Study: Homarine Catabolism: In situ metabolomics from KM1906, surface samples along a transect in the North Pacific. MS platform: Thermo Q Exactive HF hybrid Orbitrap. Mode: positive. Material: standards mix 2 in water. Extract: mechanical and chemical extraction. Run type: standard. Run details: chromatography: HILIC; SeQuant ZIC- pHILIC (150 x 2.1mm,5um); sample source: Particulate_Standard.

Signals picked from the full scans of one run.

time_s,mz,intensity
450,97.040,1.2e5
450,138.625,9.6e4
450,139.477,8.8e4
450,125.108,7.1e4
450,141.037,6.0e4
450,166.050,4.6e4
452,270.085,5.6e4
452,323.217,5.4e4
452,430.101,5.4e4
452,87.056,4.6e4
453,91.042,5.6e4
453,371.327,4.5e4
453,193.002,4.4e4
454,110.035,9.7e4
454,362.020,5.4e4
454,138.929,4.2e4
454,218.045,3.9e4
454,94.053,3.7e4
455,408.118,5.7e4
455,343.154,5.3e4
455,227.053,3.5e4
456,119.036,9.1e4
456,199.169,5.4e4
456,271.274,4.8e4
456,229.199,4.3e4
457,342.177,1.1e5
457,217.028,8.3e4
457,407.131,7.7e4
457,182.054,7.5e4
457,198.185,4.7e4
457,538.172,4.6e4
457,114.111,3.9e4
458,373.110,1.0e5
458,152.057,9.3e4
458,330.141,7.9e4
458,195.088,6.7e4
458,67.042,5.5e4
458,108.045,5.4e4
458,315.301,4.9e4
458,142.123,4.1e4
458,123.944,3.4e4
458,139.137,8.4e4
458,191.111,8.3e4
458,90.092,5.7e4
458,183.029,4.3e4
458,188.128,4.1e4
458,105.070,4.0e4
459,537.169,1.8e5
459,94.546,1.8e5
459,160.072,1.2e5
459,135.102,4.0e4
460,142.061,1.2e5
460,138.965,7.1e4
460,189.114,3.6e4
461,94.048,9.4e4
461,95.050,8.3e4
461,178.072,6.2e4
461,390.034,5.7e4
461,166.050,4.7e4
461,147.080,4.5e4
461,227.183,4.0e4
461,328.145,3.7e4
461,373.062,3.4e4
462,250.129,4.5e4
462,228.232,4.4e4
462,476.386,4.3e4
462,114.111,3.2e4
463,99.056,1.1e5
463,216.095,4.3e4
463,289.249,3.7e4
464,228.062,3.3e4
464,226.108,3.2e4
465,200.980,9.7e4
465,220.013,5.1e4
465,258.206,4.5e4
465,340.268,4.1e4
465,219.048,3.8e4
465,172.153,3.2e4
465,168.044,3.2e4
466,322.113,5.0e4
466,369.135,4.5e4
466,262.040,2.9e4
467,350.145,7.0e4
467,62.982,3.6e4
467,178.123,4.3e4
467,241.060,2.8e4
468,208.170,4.1e4
468,236.074,2.9e4
469,279.090,5.1e4
469,263.036,3.6e4
469,227.175,3.5e4
469,313.996,2.9e4
470,320.171,3.2e4
471,113.060,1.1e5
471,151.097,4.1e4
471,370.136,2.9e4
471,170.079,2.9e4
472,163.075,1.9e5
472,274.274,1.8e5
472,343.296,1.6e5
